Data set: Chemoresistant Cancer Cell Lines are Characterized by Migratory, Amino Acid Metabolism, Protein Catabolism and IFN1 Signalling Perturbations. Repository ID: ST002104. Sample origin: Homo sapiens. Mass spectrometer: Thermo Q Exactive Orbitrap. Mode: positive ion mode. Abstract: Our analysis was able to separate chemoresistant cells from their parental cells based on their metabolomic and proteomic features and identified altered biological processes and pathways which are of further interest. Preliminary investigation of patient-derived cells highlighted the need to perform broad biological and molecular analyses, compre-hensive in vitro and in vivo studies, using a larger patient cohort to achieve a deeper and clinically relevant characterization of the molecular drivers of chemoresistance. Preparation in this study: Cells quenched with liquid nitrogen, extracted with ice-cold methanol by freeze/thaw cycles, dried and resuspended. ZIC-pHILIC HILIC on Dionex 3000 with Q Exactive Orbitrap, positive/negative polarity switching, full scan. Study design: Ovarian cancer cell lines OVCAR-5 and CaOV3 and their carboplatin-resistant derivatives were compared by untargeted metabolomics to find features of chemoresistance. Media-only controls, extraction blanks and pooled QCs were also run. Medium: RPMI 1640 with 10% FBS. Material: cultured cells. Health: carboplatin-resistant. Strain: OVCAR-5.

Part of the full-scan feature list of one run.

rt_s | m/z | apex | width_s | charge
450 | 144.962 | 3.2e6 | 8 | -
450 | 146.993 | 1.7e6 | 94 | -
450 | 146.960 | 1.5e6 | 8 | -
450 | 146.996 | 1.4e6 | 30 | -
452 | 139.050 | 1.6e6 | 16 | -
452 | 250.051 | 1.2e6 | 33 | -
452 | 244.878 | 8.5e5 | 39 | -
452 | 250.973 | 7.1e5 | 5 | -
453 | 144.935 | 1.3e6 | 41 | -
453 | 248.975 | 1.0e6 | 13 | -
453 | 146.933 | 6.5e5 | 69 | -
453 | 148.023 | 5.8e5 | 14 | -
453 | 224.059 | 5.5e5 | 15 | -
454 | 146.968 | 1.5e6 | 110 | -
454 | 195.077 | 1.0e6 | 10 | -
454 | 120.056 | 8.2e5 | 13 | -
454 | 233.891 | 6.8e5 | 11 | -
455 | 147.026 | 6.0e5 | 40 | -
455 | 150.034 | 5.8e5 | 13 | -
455 | 326.823 | 5.7e5 | 6 | -
455 | 171.078 | 5.6e5 | 10 | -
456 | 121.040 | 6.6e5 | 8 | -
457 | 271.075 | 3.5e6 | 17 | -
457 | 242.113 | 9.0e5 | 30 | -
458 | 134.081 | 1.2e6 | 7 | -
459 | 172.086 | 1.9e6 | 14 | -
459 | 147.002 | 1.1e6 | 25 | -
459 | 217.034 | 6.6e5 | 29 | -
460 | 144.963 | 2.5e6 | 21 | -
460 | 170.057 | 1.4e6 | 13 | -
460 | 450.895 | 1.1e6 | 15 | -
460 | 170.109 | 9.2e5 | 7 | -
460 | 279.159 | 7.9e5 | 74 | -
460 | 233.876 | 6.7e5 | 7 | -
460 | 153.074 | 1.2e6 | 16 | -
460 | 305.086 | 6.3e5 | 12 | -
460 | 421.055 | 5.8e5 | 6 | -
461 | 244.263 | 1.2e6 | 26 | -
461 | 146.960 | 1.1e6 | 21 | -
461 | 396.249 | 9.0e5 | 10 | -
461 | 331.989 | 5.9e5 | 26 | -
462 | 361.962 | 3.2e6 | 13 | 1
462 | 274.055 | 2.0e6 | 12 | -
462 | 219.080 | 1.5e6 | 18 | -
462 | 347.141 | 1.4e6 | 8 | -
462 | 365.958 | 6.4e5 | 14 | -
462 | 335.105 | 5.5e5 | 15 | -
463 | 137.046 | 3.5e6 | 15 | -
463 | 273.029 | 3.2e6 | 15 | 1
463 | 196.078 | 2.0e6 | 11 | -
463 | 452.894 | 1.4e6 | 11 | -
463 | 166.980 | 8.3e5 | 21 | -
463 | 242.792 | 6.2e5 | 52 | -
464 | 286.104 | 8.5e5 | 15 | -
464 | 454.892 | 7.3e5 | 7 | -
465 | 638.388 | 1.3e6 | 27 | -
465 | 124.076 | 9.0e5 | 14 | -
465 | 249.185 | 6.8e5 | 17 | -
465 | 208.064 | 5.9e5 | 7 | -
465 | 336.181 | 5.5e5 | 11 | -
466 | 283.104 | 2.6e6 | 14 | -
466 | 170.105 | 1.4e6 | 8 | -
466 | 212.129 | 6.1e5 | 8 | -
466 | 233.954 | 5.7e5 | 5 | -
467 | 154.061 | 5.7e5 | 20 | -
468 | 144.966 | 2.5e6 | 13 | -
468 | 147.000 | 1.4e6 | 10 | -
469 | 146.964 | 9.8e5 | 9 | -
469 | 340.217 | 5.7e5 | 9 | -
470 | 637.385 | 3.2e6 | 28 | -
470 | 234.160 | 1.2e6 | 17 | -
470 | 508.706 | 6.4e5 | 11 | -
470 | 141.114 | 2.5e6 | 99 | -
470 | 330.124 | 1.1e6 | 40 | -
470 | 156.077 | 8.8e5 | 95 | -
470 | 233.891 | 6.7e5 | 17 | -
471 | 617.406 | 1.8e6 | 20 | -
471 | 104.071 | 1.8e6 | 57 | -
471 | 196.064 | 1.3e6 | 10 | -
471 | 595.640 | 1.0e6 | 15 | -
471 | 377.146 | 1.0e6 | 7 | -
471 | 235.888 | 7.0e5 | 8 | -
471 | 204.087 | 5.6e5 | 9 | -
473 | 150.055 | 2.8e6 | 15 | -
473 | 146.971 | 9.4e5 | 6 | -
474 | 190.108 | 1.3e6 | 23 | -
474 | 85.028 | 7.1e5 | 17 | -
474 | 123.955 | 5.6e5 | 22 | -
475 | 186.076 | 5.7e5 | 9 | -
476 | 102.055 | 1.9e6 | 12 | -
477 | 144.961 | 3.0e6 | 33 | -
477 | 146.959 | 1.3e6 | 39 | -
477 | 189.123 | 9.5e5 | 40 | -
477 | 353.093 | 7.1e5 | 9 | -
478 | 421.055 | 6.5e5 | 16 | -
479 | 145.026 | 1.2e6 | 28 | -
480 | 158.081 | 1.4e6 | 37 | -
480 | 706.229 | 6.0e5 | 10 | -
480 | 419.058 | 5.7e5 | 27 | -
480 | 213.123 | 5.5e5 | 22 | -
480 | 153.860 | 7.8e5 | 38 | -
480 | 242.881 | 7.1e5 | 41 | -
480 | 304.299 | 6.1e5 | 5 | -
480 | 523.223 | 5.9e5 | 22 | -
481 | 312.130 | 9.1e5 | 16 | -
481 | 335.106 | 7.5e5 | 16 | -
481 | 209.165 | 5.9e5 | 4 | -
482 | 220.140 | 7.7e5 | 7 | -
482 | 227.103 | 6.6e5 | 23 | -
482 | 199.145 | 6.5e5 | 18 | -
483 | 144.966 | 1.7e6 | 7 | -
483 | 215.035 | 1.5e6 | 36 | -
483 | 149.023 | 1.2e6 | 121 | -
483 | 358.918 | 6.6e5 | 9 | -
484 | 410.138 | 9.7e5 | 18 | -
484 | 377.095 | 5.6e5 | 8 | -
485 | 162.055 | 5.6e5 | 14 | -
486 | 145.006 | 2.3e6 | 21 | -
486 | 222.123 | 1.3e6 | 22 | -
486 | 147.004 | 1.2e6 | 36 | -
487 | 151.062 | 1.5e6 | 14 | -
487 | 142.086 | 8.6e5 | 39 | -
487 | 217.034 | 6.9e5 | 27 | -
487 | 171.149 | 5.7e5 | 9 | -
489 | 144.938 | 1.4e6 | 68 | -
489 | 146.996 | 1.2e6 | 24 | -
489 | 331.254 | 9.4e5 | 11 | -
489 | 126.103 | 6.0e5 | 14 | -
490 | 229.082 | 6.5e5 | 5 | -
490 | 349.265 | 9.1e5 | 24 | -
490 | 235.868 | 5.8e5 | 10 | -
491 | 144.966 | 1.9e6 | 5 | -
491 | 243.103 | 1.1e6 | 41 | -
491 | 228.087 | 9.9e5 | 15 | -
491 | 194.048 | 7.0e5 | 12 | -
491 | 449.849 | 6.4e5 | 10 | -
491 | 134.033 | 6.3e5 | 6 | -
491 | 212.056 | 6.2e5 | 15 | -
491 | 250.118 | 6.1e5 | 18 | -
492 | 235.888 | 7.8e5 | 17 | -
492 | 472.377 | 7.6e5 | 35 | -
493 | 453.188 | 1.2e6 | 47 | -
493 | 351.250 | 9.5e5 | 15 | -
493 | 116.071 | 6.7e5 | 19 | -
493 | 503.714 | 6.0e5 | 21 | -
494 | 374.237 | 1.3e6 | 53 | -
494 | 172.116 | 1.0e6 | 22 | -
494 | 249.185 | 7.0e5 | 40 | -
495 | 144.967 | 2.7e6 | 16 | -
495 | 147.000 | 2.1e6 | 13 | -
495 | 178.053 | 1.1e6 | 34 | -
495 | 146.965 | 1.1e6 | 15 | -
495 | 397.081 | 9.2e5 | 26 | -
495 | 353.093 | 7.4e5 | 12 | -
495 | 505.713 | 5.7e5 | 10 | -
495 | 233.869 | 5.5e5 | 6 | -
496 | 145.029 | 1.5e6 | 90 | -
496 | 242.792 | 6.2e5 | 25 | -
496 | 203.103 | 5.7e5 | 17 | -
497 | 202.071 | 6.7e5 | 9 | -
498 | 154.050 | 1.3e6 | 13 | -
498 | 184.061 | 9.1e5 | 9 | -
498 | 336.181 | 7.3e5 | 11 | -
498 | 260.009 | 6.4e5 | 17 | -
499 | 146.990 | 1.7e6 | 76 | -
499 | 233.890 | 8.2e5 | 6 | -
499 | 349.265 | 6.7e5 | 16 | -
500 | 467.196 | 2.5e6 | 17 | 1
500 | 413.288 | 1.4e6 | 3 | -
500 | 300.204 | 1.4e6 | 15 | -
500 | 144.935 | 1.3e6 | 22 | -
500 | 237.108 | 9.5e5 | 14 | -
500 | 190.108 | 7.0e5 | 9 | -
500 | 235.081 | 6.3e5 | 22 | -
500 | 209.165 | 5.9e5 | 15 | -
500 | 389.968 | 8.5e5 | 20 | -
500 | 119.090 | 7.3e5 | 33 | -
500 | 340.217 | 6.0e5 | 9 | -
501 | 268.104 | 3.1e6 | 14 | -
501 | 277.229 | 8.5e5 | 15 | -
501 | 200.092 | 5.6e5 | 11 | -
503 | 188.092 | 6.4e5 | 28 | -
503 | 180.077 | 5.7e5 | 11 | -
504 | 114.092 | 6.6e5 | 20 | -
504 | 331.108 | 6.0e5 | 12 | -
505 | 305.124 | 1.6e6 | 25 | -
506 | 440.148 | 2.3e6 | 18 | -
506 | 197.129 | 1.4e6 | 15 | -
506 | 192.052 | 1.3e6 | 13 | -
506 | 146.996 | 9.1e5 | 20 | -
506 | 278.986 | 6.3e5 | 6 | -
507 | 104.959 | 8.1e5 | 94 | -
507 | 209.103 | 8.1e5 | 19 | -
507 | 370.753 | 5.8e5 | 9 | -
508 | 222.087 | 8.1e5 | 18 | -
508 | 147.085 | 7.4e5 | 10 | -
508 | 146.934 | 5.9e5 | 8 | -
509 | 463.209 | 1.1e6 | 10 | -
509 | 229.272 | 1.0e6 | 38 | -
509 | 258.074 | 9.4e5 | 29 | -
